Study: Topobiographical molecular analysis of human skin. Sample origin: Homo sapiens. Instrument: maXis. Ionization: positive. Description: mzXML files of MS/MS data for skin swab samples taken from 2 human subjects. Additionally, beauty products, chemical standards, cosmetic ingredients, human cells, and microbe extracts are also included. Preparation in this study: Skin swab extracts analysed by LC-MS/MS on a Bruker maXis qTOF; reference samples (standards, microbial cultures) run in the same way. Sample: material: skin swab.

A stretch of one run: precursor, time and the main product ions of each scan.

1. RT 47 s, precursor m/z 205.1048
m/z | 115.054 | 118.065 | 130.068 | 132.081 | 142.065 | 144.079 | 146.061 | 159.092 | 188.072 | 189.071
Intensity | 1936 | 1396 | 1873 | 2095 | 1968 | 2856 | 3872 | 2317 | 10000 | 2412

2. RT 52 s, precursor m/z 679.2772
m/z | 336.365 | 337.104 | 338.114 | 351.981 | 360.001 | 365.135 | 365.218 | 366.144 | 367.135 | 636.353
Intensity | 579 | 8730 | 1185 | 634 | 744 | 10000 | 661 | 1763 | 1102 | 634

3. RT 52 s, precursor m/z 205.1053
m/z | 115.056 | 117.058 | 118.067 | 140.053 | 143.074 | 144.080 | 145.083 | 146.059 | 188.071 | 189.071
Intensity | 1355 | 1191 | 1332 | 561 | 888 | 1332 | 561 | 3528 | 10000 | 1986

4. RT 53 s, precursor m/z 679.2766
m/z | 249.059 | 251.992 | 293.822 | 337.106 | 338.110 | 365.013 | 365.136 | 365.233 | 366.139 | 367.148
Intensity | 531 | 531 | 507 | 4468 | 1183 | 652 | 10000 | 555 | 3140 | 749

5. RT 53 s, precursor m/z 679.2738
m/z | 336.262 | 337.103 | 338.105 | 365.135 | 366.140 | 367.151 | 383.945 | 399.392 | 555.561 | 589.409
Intensity | 690 | 8418 | 2241 | 10000 | 4312 | 603 | 575 | 546 | 603 | 575

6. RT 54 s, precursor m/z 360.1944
m/z | 105.033 | 106.038 | 106.053 | 163.076 | 164.079 | 199.182 | 209.064 | 272.038 | 332.217 | 343.244
Intensity | 4661 | 890 | 551 | 10000 | 1271 | 487 | 487 | 466 | 466 | 530

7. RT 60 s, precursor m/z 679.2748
m/z | 176.919 | 262.976 | 337.105 | 338.108 | 339.114 | 365.137 | 366.092 | 366.138 | 367.138 | 549.472
Intensity | 325 | 363 | 5220 | 2140 | 688 | 10000 | 375 | 3015 | 338 | 363

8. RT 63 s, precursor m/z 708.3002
m/z | 164.068 | 182.025 | 220.024 | 248.025 | 284.944 | 365.137 | 366.137 | 367.146 | 569.576 | 573.883
Intensity | 783 | 854 | 854 | 783 | 783 | 10000 | 4983 | 1637 | 925 | 890

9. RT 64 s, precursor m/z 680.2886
m/z | 160.994 | 265.260 | 299.827 | 337.105 | 338.109 | 365.135 | 366.141 | 367.138 | 377.030 | 547.144
Intensity | 613 | 613 | 585 | 5903 | 2034 | 10000 | 2981 | 891 | 724 | 585

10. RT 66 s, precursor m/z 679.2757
m/z | 267.021 | 337.107 | 338.105 | 339.116 | 365.084 | 365.135 | 366.139 | 497.271 | 513.068 | 633.978
Intensity | 665 | 3657 | 2244 | 1246 | 665 | 10000 | 3601 | 748 | 637 | 693

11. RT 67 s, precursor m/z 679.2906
m/z | 242.018 | 336.116 | 337.104 | 338.106 | 365.135 | 366.139 | 366.206 | 367.144 | 638.145 | 652.067
Intensity | 452 | 413 | 5659 | 2004 | 10000 | 2966 | 471 | 648 | 471 | 589

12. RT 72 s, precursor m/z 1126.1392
m/z | 146.059 | 146.081 | 188.070 | 189.065 | 205.097 | 554.947 | 868.246 | 869.828 | 922.006 | 923.013
Intensity | 1560 | 840 | 6401 | 1040 | 10000 | 920 | 920 | 880 | 2360 | 1000

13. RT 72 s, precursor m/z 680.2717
m/z | 105.034 | 209.049 | 240.080 | 337.104 | 338.104 | 358.230 | 365.136 | 366.137 | 367.139 | 385.255
Intensity | 681 | 654 | 602 | 8062 | 1414 | 576 | 10000 | 4451 | 759 | 707

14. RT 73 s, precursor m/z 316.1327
m/z | 105.034 | 106.035 | 148.814 | 149.059 | 150.064 | 156.058 | 287.117 | 287.926 | 297.096 | 313.312
Intensity | 2249 | 1190 | 635 | 10000 | 1482 | 662 | 662 | 688 | 926 | 741

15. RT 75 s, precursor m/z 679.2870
m/z | 170.069 | 205.096 | 253.991 | 337.106 | 338.107 | 339.111 | 365.081 | 365.135 | 366.137 | 407.005
Intensity | 620 | 566 | 647 | 7251 | 2238 | 809 | 674 | 10000 | 1832 | 593

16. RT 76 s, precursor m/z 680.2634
m/z | 220.978 | 227.055 | 253.025 | 335.130 | 337.104 | 338.105 | 364.853 | 365.135 | 366.140 | 367.133
Intensity | 535 | 557 | 512 | 557 | 3564 | 1982 | 512 | 10000 | 2050 | 802

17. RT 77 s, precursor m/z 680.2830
m/z | 156.035 | 223.103 | 337.105 | 338.104 | 365.135 | 366.136 | 367.146 | 445.117 | 502.575 | 609.101
Intensity | 463 | 523 | 2957 | 1549 | 10000 | 2717 | 1066 | 483 | 624 | 503

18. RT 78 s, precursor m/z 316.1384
m/z | 105.033 | 149.060 | 150.063 | 201.072 | 203.144 | 235.091 | 245.090 | 259.992 | 275.024 | 289.027
Intensity | 3206 | 10000 | 1666 | 538 | 564 | 590 | 667 | 590 | 615 | 564

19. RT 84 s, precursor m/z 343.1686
m/z | 105.034 | 106.037 | 136.072 | 163.076 | 164.079 | 183.101 | 184.110 | 186.124 | 259.015 | 301.151
Intensity | 5225 | 434 | 493 | 10000 | 1835 | 1223 | 493 | 434 | 454 | 414

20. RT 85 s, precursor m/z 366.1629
m/z | 183.095 | 210.034 | 347.130 | 358.031 | 358.799 | 363.658
Intensity | 7918 | 7918 | 10000 | 7918 | 8332 | 7918

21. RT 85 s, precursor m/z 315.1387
m/z | 105.034 | 106.038 | 114.093 | 149.059 | 150.063 | 177.094 | 180.091 | 185.898 | 278.926 | 281.041
Intensity | 3684 | 470 | 376 | 10000 | 1992 | 414 | 395 | 395 | 451 | 508

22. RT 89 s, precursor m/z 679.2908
m/z | 243.096 | 310.910 | 317.840 | 337.102 | 338.106 | 339.112 | 365.134 | 366.137 | 367.144 | 442.499
Intensity | 463 | 503 | 423 | 4446 | 704 | 443 | 10000 | 1086 | 503 | 483

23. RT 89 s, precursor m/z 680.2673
m/z | 301.061 | 306.056 | 337.106 | 338.106 | 365.134 | 366.138 | 367.141 | 386.141 | 469.116 | 601.324
Intensity | 481 | 481 | 3706 | 504 | 10000 | 3020 | 1533 | 481 | 526 | 481

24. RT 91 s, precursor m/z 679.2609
m/z | 163.074 | 336.978 | 337.104 | 338.106 | 365.135 | 366.137 | 367.142 | 417.936 | 427.288 | 524.539
Intensity | 673 | 702 | 5234 | 1287 | 10000 | 3245 | 1024 | 818 | 760 | 877

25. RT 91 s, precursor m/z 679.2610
m/z | 337.103 | 338.106 | 338.212 | 339.105 | 339.981 | 357.215 | 365.135 | 366.140 | 485.977 | 494.951
Intensity | 4150 | 1462 | 543 | 825 | 543 | 519 | 10000 | 2666 | 613 | 613

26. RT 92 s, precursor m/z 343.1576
m/z | 104.969 | 105.033 | 127.048 | 163.075 | 164.081 | 194.080 | 214.961 | 225.085 | 305.208 | 331.210
Intensity | 640 | 5435 | 727 | 10000 | 2703 | 727 | 640 | 698 | 698 | 668

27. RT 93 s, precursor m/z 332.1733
m/z | 105.033 | 149.060 | 150.063 | 183.000 | 213.053 | 277.129 | 286.231 | 309.125 | 309.898 | 311.187
Intensity | 2739 | 10000 | 1411 | 450 | 470 | 470 | 532 | 532 | 470 | 450

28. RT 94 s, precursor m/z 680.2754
m/z | 105.036 | 337.104 | 338.102 | 365.042 | 365.135 | 366.140 | 367.139 | 371.944 | 599.161 | 622.338
Intensity | 844 | 7241 | 1753 | 714 | 10000 | 4058 | 1169 | 746 | 812 | 746

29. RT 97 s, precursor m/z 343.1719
m/z | 105.034 | 123.046 | 162.965 | 163.076 | 164.080 | 165.802 | 225.079 | 303.176 | 317.199 | 341.269
Intensity | 2976 | 319 | 281 | 10000 | 1392 | 281 | 319 | 358 | 294 | 460

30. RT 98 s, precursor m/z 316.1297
m/z | 105.033 | 106.036 | 138.025 | 149.060 | 150.063 | 182.888 | 210.005 | 215.177 | 263.186 | 269.053
Intensity | 3687 | 1088 | 557 | 10000 | 1141 | 583 | 610 | 610 | 690 | 955

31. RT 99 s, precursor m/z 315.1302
m/z | 105.034 | 106.035 | 137.132 | 149.060 | 150.062 | 151.064 | 159.045 | 187.003 | 224.977 | 243.251
Intensity | 3152 | 884 | 502 | 10000 | 1004 | 482 | 582 | 522 | 462 | 462

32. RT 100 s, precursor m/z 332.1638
m/z | 105.035 | 106.033 | 112.989 | 114.106 | 123.998 | 149.060 | 150.061 | 151.100 | 171.092 | 242.068
Intensity | 3877 | 665 | 637 | 609 | 665 | 10000 | 1274 | 609 | 831 | 665

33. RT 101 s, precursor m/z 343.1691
m/z | 105.035 | 106.037 | 163.076 | 164.078 | 165.078 | 176.122 | 180.094 | 181.048 | 194.158 | 264.057
Intensity | 2520 | 504 | 10000 | 1333 | 326 | 326 | 341 | 326 | 326 | 356

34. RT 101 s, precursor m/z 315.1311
m/z | 105.034 | 149.060 | 150.061 | 151.076 | 177.100 | 178.093 | 205.193 | 225.225 | 226.020 | 247.083
Intensity | 4204 | 10000 | 1875 | 739 | 767 | 739 | 710 | 767 | 654 | 739

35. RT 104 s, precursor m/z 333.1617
m/z | 105.032 | 106.037 | 149.058 | 150.068 | 151.095 | 197.011 | 206.988 | 219.000 | 243.087 | 268.167
Intensity | 3503 | 784 | 10000 | 1060 | 507 | 507 | 553 | 530 | 507 | 1083

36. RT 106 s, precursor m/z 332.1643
m/z | 105.034 | 139.083 | 149.060 | 150.065 | 196.922 | 199.174 | 215.060 | 265.089 | 312.680 | 327.685
Intensity | 2507 | 661 | 10000 | 1019 | 606 | 661 | 634 | 688 | 661 | 606

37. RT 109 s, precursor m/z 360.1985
m/z | 105.033 | 106.035 | 163.076 | 164.078 | 171.097 | 199.182 | 231.172 | 250.085 | 317.217 | 329.173
Intensity | 3105 | 870 | 10000 | 1059 | 518 | 541 | 518 | 612 | 541 | 565

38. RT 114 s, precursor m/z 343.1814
m/z | 105.034 | 110.978 | 162.826 | 163.076 | 164.078 | 165.051 | 181.085 | 299.046 | 305.156 | 313.200
Intensity | 4224 | 585 | 534 | 10000 | 1959 | 560 | 585 | 560 | 585 | 560

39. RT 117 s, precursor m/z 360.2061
m/z | 105.033 | 106.037 | 123.116 | 163.074 | 164.078 | 167.075 | 176.061 | 209.064 | 227.103 | 319.189
Intensity | 5400 | 712 | 682 | 10000 | 1899 | 653 | 771 | 712 | 742 | 891

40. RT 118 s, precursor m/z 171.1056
m/z | 95.084 | 109.104 | 111.043 | 112.958 | 125.059 | 130.043 | 141.056 | 155.103 | 167.041 | 169.049
Intensity | 3673 | 3040 | 3166 | 3292 | 3166 | 3673 | 9626 | 3292 | 3292 | 10000

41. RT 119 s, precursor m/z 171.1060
m/z | 101.020 | 112.087 | 126.029 | 129.057 | 132.005 | 141.055 | 153.089 | 161.103 | 169.050 | 169.080
Intensity | 3514 | 3242 | 5000 | 3649 | 3379 | 10000 | 3649 | 4054 | 8379 | 4054

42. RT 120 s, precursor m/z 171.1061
m/z | 109.101 | 121.051 | 125.059 | 126.028 | 141.057 | 147.050 | 150.015 | 152.114 | 153.091 | 169.049
Intensity | 3288 | 3698 | 4111 | 3972 | 4111 | 3698 | 9452 | 3288 | 4247 | 10000

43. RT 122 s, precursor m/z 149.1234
m/z | 105.034 | 106.037 | 112.962 | 127.012 | 132.002 | 133.070 | 138.044 | 147.157
Intensity | 10000 | 1272 | 1330 | 1214 | 809 | 1445 | 1098 | 1272

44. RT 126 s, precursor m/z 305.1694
m/z | 122.038 | 137.060 | 149.057 | 152.062 | 216.977 | 235.057 | 251.065 | 267.080 | 283.018 | 285.275
Intensity | 1117 | 10000 | 1269 | 1168 | 1168 | 1168 | 1269 | 1269 | 1320 | 1370

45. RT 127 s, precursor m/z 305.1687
m/z | 109.099 | 122.036 | 137.059 | 138.063 | 159.095 | 245.081 | 249.042 | 253.060 | 253.082 | 303.086
Intensity | 631 | 1480 | 10000 | 1068 | 680 | 704 | 655 | 655 | 728 | 825

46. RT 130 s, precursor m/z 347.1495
m/z | 110.037 | 111.046 | 125.062 | 139.039 | 153.055 | 154.062 | 155.073 | 185.081 | 186.083 | 251.095
Intensity | 1138 | 853 | 1541 | 900 | 1825 | 1991 | 758 | 10000 | 2037 | 853

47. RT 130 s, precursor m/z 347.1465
m/z | 110.036 | 125.059 | 127.037 | 139.037 | 153.055 | 154.063 | 164.081 | 171.053 | 185.080 | 186.087
Intensity | 598 | 1482 | 663 | 1118 | 1495 | 806 | 572 | 546 | 10000 | 1093

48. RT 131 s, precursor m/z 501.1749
m/z | 122.079 | 133.086 | 137.060 | 153.050 | 274.102 | 283.108 | 285.180 | 311.103 | 483.968 | 499.269
Intensity | 7142 | 5240 | 5000 | 7858 | 6191 | 10000 | 5240 | 6431 | 7382 | 8098

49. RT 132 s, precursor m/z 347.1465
m/z | 110.035 | 125.059 | 139.040 | 153.054 | 154.060 | 164.077 | 170.055 | 185.080 | 186.083 | 187.103
Intensity | 715 | 991 | 489 | 1267 | 1331 | 778 | 489 | 10000 | 1242 | 452

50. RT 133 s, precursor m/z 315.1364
m/z | 105.034 | 107.048 | 149.060 | 150.063 | 151.068 | 207.097 | 209.079 | 263.099 | 264.090 | 281.098
Intensity | 2537 | 815 | 10000 | 2296 | 755 | 786 | 1481 | 876 | 755 | 1057

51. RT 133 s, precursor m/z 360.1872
m/z | 105.032 | 114.055 | 147.044 | 163.075 | 164.078 | 170.064 | 190.104 | 234.098 | 319.065 | 358.241
Intensity | 2949 | 814 | 847 | 10000 | 2507 | 814 | 847 | 814 | 881 | 847

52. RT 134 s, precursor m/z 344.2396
m/z | 105.034 | 107.048 | 133.086 | 163.076 | 164.077 | 185.081 | 229.118 | 247.155 | 327.201 | 328.210
Intensity | 5088 | 1008 | 1033 | 10000 | 1613 | 2822 | 1461 | 1008 | 2191 | 1133

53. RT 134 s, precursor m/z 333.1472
m/z | 105.033 | 118.064 | 137.061 | 149.059 | 150.062 | 151.067 | 167.070 | 188.070 | 268.069 | 294.133
Intensity | 3740 | 899 | 1367 | 10000 | 3167 | 935 | 2771 | 1007 | 935 | 971

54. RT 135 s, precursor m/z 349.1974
m/z | 125.060 | 153.052 | 176.058 | 177.102 | 185.079 | 187.086 | 189.102 | 209.114 | 259.140 | 299.198
Intensity | 1477 | 1688 | 971 | 971 | 10000 | 1308 | 1139 | 1139 | 971 | 1013

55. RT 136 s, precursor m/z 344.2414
m/z | 105.033 | 133.088 | 163.076 | 164.079 | 185.082 | 207.071 | 214.124 | 215.103 | 246.145 | 327.201
Intensity | 5288 | 768 | 10000 | 1279 | 3689 | 746 | 1002 | 895 | 1045 | 2281

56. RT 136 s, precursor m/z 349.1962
m/z | 120.859 | 125.061 | 170.079 | 185.081 | 186.085 | 202.145 | 268.065 | 269.082 | 317.146 | 317.887
Intensity | 1226 | 1887 | 1274 | 10000 | 2075 | 1887 | 1226 | 1274 | 1321 | 1415

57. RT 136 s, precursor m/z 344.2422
m/z | 105.033 | 106.037 | 133.084 | 163.075 | 185.084 | 187.107 | 215.104 | 283.173 | 327.079 | 327.201
Intensity | 3350 | 1687 | 1494 | 10000 | 1133 | 964 | 964 | 916 | 867 | 2578

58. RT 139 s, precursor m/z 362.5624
m/z | 105.032 | 106.037 | 163.075 | 164.081 | 181.034 | 207.094 | 221.049 | 328.837 | 343.156 | 345.236
Intensity | 3879 | 1139 | 10000 | 1032 | 1068 | 890 | 925 | 1068 | 2100 | 997

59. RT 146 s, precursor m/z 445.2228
m/z | 125.061 | 131.086 | 158.073 | 214.116 | 247.129 | 248.144 | 265.143 | 266.148 | 399.126 | 408.234
Intensity | 831 | 1060 | 717 | 774 | 2292 | 1146 | 10000 | 1519 | 774 | 745

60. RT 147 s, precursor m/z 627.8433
m/z | 110.070 | 221.076 | 283.153 | 337.106 | 355.162 | 365.134 | 365.195 | 366.142 | 390.712 | 595.282
Intensity | 7434 | 6921 | 10000 | 6023 | 5638 | 6408 | 5895 | 4872 | 5766 | 5766

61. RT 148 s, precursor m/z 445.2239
m/z | 95.087 | 105.063 | 130.077 | 145.100 | 187.109 | 193.087 | 247.135 | 248.134 | 265.143 | 266.148
Intensity | 742 | 778 | 723 | 958 | 705 | 651 | 2839 | 579 | 10000 | 1537

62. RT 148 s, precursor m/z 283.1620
m/z | 206.071 | 208.033 | 225.100 | 236.086 | 248.134 | 251.083 | 259.201 | 263.095 | 265.104 | 281.137
Intensity | 4530 | 3750 | 4530 | 4374 | 5156 | 10000 | 3750 | 3906 | 3750 | 8280

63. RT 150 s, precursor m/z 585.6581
m/z | 129.100 | 166.064 | 186.125 | 217.078 | 268.167 | 271.108 | 281.135 | 332.217 | 365.128 | 480.220
Intensity | 10000 | 4626 | 4376 | 5878 | 5129 | 4875 | 5254 | 4002 | 5000 | 5379

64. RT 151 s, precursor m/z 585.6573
m/z | 129.101 | 186.123 | 253.088 | 333.686 | 337.104 | 340.138 | 365.131 | 365.198 | 411.724 | 444.233
Intensity | 10000 | 7388 | 4092 | 5000 | 4546 | 3523 | 6480 | 4319 | 3638 | 3638

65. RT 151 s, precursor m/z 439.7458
m/z | 106.050 | 249.040 | 253.088 | 408.728 | 419.099 | 430.469 | 434.972 | 435.232 | 437.235 | 438.240
Intensity | 1332 | 822 | 1332 | 822 | 822 | 1785 | 1757 | 1304 | 10000 | 3513

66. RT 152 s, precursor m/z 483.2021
m/z | 135.047 | 137.061 | 138.063 | 181.051 | 201.120 | 204.083 | 294.092 | 355.140 | 451.174 | 481.267
Intensity | 1443 | 2423 | 1546 | 2165 | 1443 | 1391 | 1340 | 1340 | 1495 | 10000

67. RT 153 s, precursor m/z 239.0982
m/z | 99.045 | 125.096 | 138.133 | 143.088 | 163.075 | 166.064 | 173.059 | 193.107 | 203.065 | 237.112
Intensity | 7027 | 7569 | 6486 | 7027 | 10000 | 6486 | 6757 | 6757 | 6486 | 9459

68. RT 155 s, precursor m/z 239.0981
m/z | 95.085 | 96.057 | 106.074 | 131.050 | 163.074 | 163.113 | 167.093 | 213.930 | 221.110 | 229.058
Intensity | 5305 | 5103 | 5714 | 5103 | 10000 | 4897 | 5103 | 4897 | 5305 | 4897

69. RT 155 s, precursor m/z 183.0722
m/z | 95.049 | 97.968 | 99.000 | 123.043 | 125.097 | 140.045 | 153.055 | 155.071 | 170.057 | 181.049
Intensity | 1395 | 1157 | 1039 | 10000 | 831 | 3206 | 1187 | 3650 | 1781 | 3115

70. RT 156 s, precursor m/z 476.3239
m/z | 88.977 | 133.085 | 134.090 | 175.094 | 177.113 | 181.045 | 261.108 | 265.160 | 459.277 | 460.284
Intensity | 928 | 2228 | 1220 | 1592 | 981 | 1486 | 1088 | 981 | 10000 | 2413

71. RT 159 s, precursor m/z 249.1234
m/z | 115.056 | 128.062 | 142.073 | 147.044 | 159.080 | 187.070 | 203.075 | 227.106 | 232.080 | 247.086
Intensity | 9166 | 7334 | 7334 | 6336 | 5665 | 10000 | 6499 | 7503 | 6336 | 7165

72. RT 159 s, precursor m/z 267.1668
m/z | 116.061 | 117.073 | 128.064 | 141.069 | 187.074 | 205.084 | 207.098 | 249.111 | 250.113 | 265.137
Intensity | 1748 | 1433 | 2378 | 1538 | 1714 | 1328 | 1364 | 10000 | 2971 | 3008

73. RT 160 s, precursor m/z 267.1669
m/z | 105.071 | 115.052 | 145.063 | 159.080 | 173.059 | 204.077 | 205.085 | 249.112 | 250.115 | 265.141
Intensity | 601 | 718 | 561 | 757 | 1018 | 692 | 914 | 10000 | 2532 | 1671

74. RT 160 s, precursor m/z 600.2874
m/z | 143.088 | 159.082 | 187.077 | 188.082 | 219.099 | 231.106 | 249.111 | 250.115 | 267.122 | 268.126
Intensity | 1617 | 883 | 1030 | 1206 | 1088 | 970 | 10000 | 1970 | 9175 | 1705

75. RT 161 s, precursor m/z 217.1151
m/z | 111.043 | 131.050 | 146.993 | 155.072 | 159.081 | 173.081 | 175.093 | 189.091 | 199.100 | 201.093
Intensity | 2018 | 1210 | 1296 | 6025 | 1326 | 10000 | 1296 | 4985 | 2450 | 1931

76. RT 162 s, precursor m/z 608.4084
m/z | 133.087 | 177.112 | 181.048 | 293.136 | 365.138 | 566.539 | 591.357 | 592.357 | 605.215 | 606.225
Intensity | 4676 | 2279 | 2574 | 2457 | 5904 | 2338 | 10000 | 2105 | 4269 | 2338

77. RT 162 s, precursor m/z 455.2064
m/z | 107.048 | 123.015 | 181.051 | 214.052 | 239.090 | 240.088 | 300.137 | 325.091 | 352.694 | 453.341
Intensity | 580 | 580 | 1114 | 580 | 10000 | 1415 | 580 | 626 | 580 | 1438

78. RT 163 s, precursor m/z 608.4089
m/z | 133.084 | 177.113 | 221.140 | 267.152 | 365.133 | 366.140 | 591.361 | 592.356 | 605.214 | 605.990
Intensity | 1757 | 2000 | 1904 | 2879 | 6684 | 2439 | 10000 | 3270 | 2245 | 1904

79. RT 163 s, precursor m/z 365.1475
m/z | 91.059 | 162.060 | 165.088 | 197.139 | 201.126 | 207.108 | 236.140 | 243.100 | 327.084 | 345.125
Intensity | 3197 | 2577 | 2989 | 2887 | 5978 | 2577 | 10000 | 5464 | 2681 | 3300

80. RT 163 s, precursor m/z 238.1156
m/z | 93.070 | 120.080 | 129.068 | 166.086 | 183.105 | 192.101 | 209.058 | 219.104 | 220.098 | 223.094
Intensity | 2476 | 8218 | 3862 | 2871 | 2573 | 10000 | 2573 | 4258 | 10000 | 2573

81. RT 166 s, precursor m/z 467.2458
m/z | 151.037 | 166.123 | 181.055 | 204.120 | 297.084 | 313.093 | 328.228 | 356.145 | 433.166 | 451.185
Intensity | 10000 | 5559 | 8891 | 5781 | 7116 | 9334 | 6446 | 6002 | 9778 | 6890

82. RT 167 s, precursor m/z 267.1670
m/z | 95.083 | 109.097 | 171.113 | 184.047 | 209.116 | 249.112 | 249.147 | 251.121 | 265.107 | 265.142
Intensity | 3027 | 2055 | 2163 | 1784 | 2055 | 6273 | 3461 | 2920 | 1839 | 10000

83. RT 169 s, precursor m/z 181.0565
m/z | 107.070 | 128.065 | 138.031 | 145.019 | 154.075 | 160.089 | 163.027 | 163.133 | 164.138 | 171.066
Intensity | 5345 | 1298 | 1031 | 1641 | 2900 | 1031 | 1031 | 10000 | 1985 | 1489

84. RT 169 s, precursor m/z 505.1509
m/z | 181.048 | 183.061 | 191.092 | 209.155 | 211.167 | 213.157 | 327.123 | 371.154 | 417.233 | 453.249
Intensity | 5849 | 2830 | 2641 | 2924 | 10000 | 4433 | 2546 | 2735 | 2641 | 5093

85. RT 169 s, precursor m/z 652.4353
m/z | 133.088 | 262.141 | 265.168 | 337.104 | 338.110 | 339.123 | 365.136 | 635.388 | 636.386 | 637.392
Intensity | 1182 | 818 | 788 | 10000 | 2030 | 1455 | 1182 | 4971 | 1364 | 848

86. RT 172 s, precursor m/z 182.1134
m/z | 101.096 | 107.070 | 126.048 | 137.020 | 139.109 | 143.959 | 148.051 | 159.968 | 163.133 | 164.135
Intensity | 248 | 1305 | 207 | 269 | 207 | 200 | 248 | 386 | 10000 | 918

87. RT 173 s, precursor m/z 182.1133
m/z | 95.044 | 101.096 | 107.071 | 128.063 | 131.040 | 154.074 | 159.966 | 163.132 | 164.135 | 180.069
Intensity | 251 | 236 | 1125 | 350 | 274 | 365 | 251 | 10000 | 1490 | 266

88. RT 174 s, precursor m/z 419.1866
m/z | 145.064 | 167.070 | 190.061 | 203.070 | 205.087 | 217.088 | 235.097 | 330.111 | 383.147 | 401.159
Intensity | 2374 | 2913 | 2627 | 2410 | 10000 | 2338 | 3201 | 3130 | 2338 | 3057

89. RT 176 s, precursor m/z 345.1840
m/z | 105.034 | 122.037 | 137.059 | 163.075 | 164.077 | 177.088 | 181.049 | 185.115 | 295.134 | 327.157
Intensity | 2441 | 875 | 4226 | 8433 | 1027 | 926 | 959 | 10000 | 1346 | 1161

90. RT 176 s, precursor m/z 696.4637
m/z | 133.082 | 163.082 | 266.077 | 267.116 | 355.170 | 371.108 | 543.301 | 572.199 | 679.409 | 680.411
Intensity | 3053 | 2947 | 2632 | 2737 | 3579 | 2526 | 2632 | 3474 | 8632 | 10000

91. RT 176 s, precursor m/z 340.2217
m/z | 105.033 | 133.084 | 155.100 | 163.074 | 186.123 | 221.138 | 223.092 | 252.103 | 338.107 | 338.190
Intensity | 3835 | 1613 | 1685 | 10000 | 1075 | 1792 | 1003 | 1003 | 2186 | 1362

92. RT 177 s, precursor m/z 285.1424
m/z | 98.974 | 108.044 | 141.057 | 149.135 | 172.103 | 175.144 | 231.148 | 243.071 | 253.093 | 283.117
Intensity | 4642 | 4464 | 5180 | 7322 | 4287 | 4642 | 4464 | 4287 | 4287 | 10000

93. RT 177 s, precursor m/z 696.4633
m/z | 122.066 | 131.068 | 147.124 | 193.093 | 227.055 | 295.167 | 332.047 | 679.411 | 680.419 | 692.393
Intensity | 5453 | 5226 | 5226 | 5226 | 5226 | 6361 | 5679 | 10000 | 8182 | 7496

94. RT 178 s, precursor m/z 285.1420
m/z | 105.034 | 119.056 | 141.090 | 145.127 | 153.128 | 183.101 | 204.106 | 209.073 | 251.138 | 283.194
Intensity | 7780 | 5186 | 10000 | 5186 | 6667 | 5559 | 5186 | 5000 | 8706 | 6113

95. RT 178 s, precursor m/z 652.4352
m/z | 133.087 | 177.114 | 285.129 | 308.164 | 337.105 | 338.112 | 351.135 | 635.383 | 636.393 | 637.388
Intensity | 1235 | 823 | 823 | 778 | 10000 | 1098 | 892 | 4894 | 2698 | 1258

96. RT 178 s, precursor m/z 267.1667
m/z | 128.060 | 145.067 | 155.058 | 173.058 | 190.060 | 205.085 | 217.080 | 247.144 | 265.104 | 265.139
Intensity | 5000 | 4850 | 5305 | 9545 | 10000 | 8940 | 6365 | 5153 | 4850 | 8485

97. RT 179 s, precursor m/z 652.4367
m/z | 133.085 | 177.113 | 221.139 | 265.164 | 309.188 | 337.105 | 338.108 | 635.385 | 636.387 | 637.390
Intensity | 2976 | 2101 | 1379 | 1597 | 1050 | 7001 | 1992 | 10000 | 5319 | 1400

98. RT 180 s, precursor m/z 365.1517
m/z | 105.038 | 133.087 | 135.079 | 146.091 | 148.049 | 151.100 | 167.062 | 177.111 | 236.141 | 362.697
Intensity | 5906 | 8179 | 5455 | 5681 | 7272 | 5681 | 8408 | 10000 | 6136 | 8864

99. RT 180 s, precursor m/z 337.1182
m/z | 102.066 | 133.085 | 138.088 | 157.090 | 189.066 | 232.110 | 257.105 | 301.161 | 303.737 | 335.178
Intensity | 8625 | 8967 | 8276 | 7586 | 8967 | 7586 | 7934 | 10000 | 8967 | 7934

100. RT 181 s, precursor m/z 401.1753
m/z | 167.071 | 205.086 | 211.093 | 217.084 | 272.150 | 330.113 | 339.125 | 371.147 | 383.148 | 384.151
Intensity | 2878 | 2986 | 3813 | 2986 | 2230 | 2446 | 2266 | 2374 | 10000 | 3201
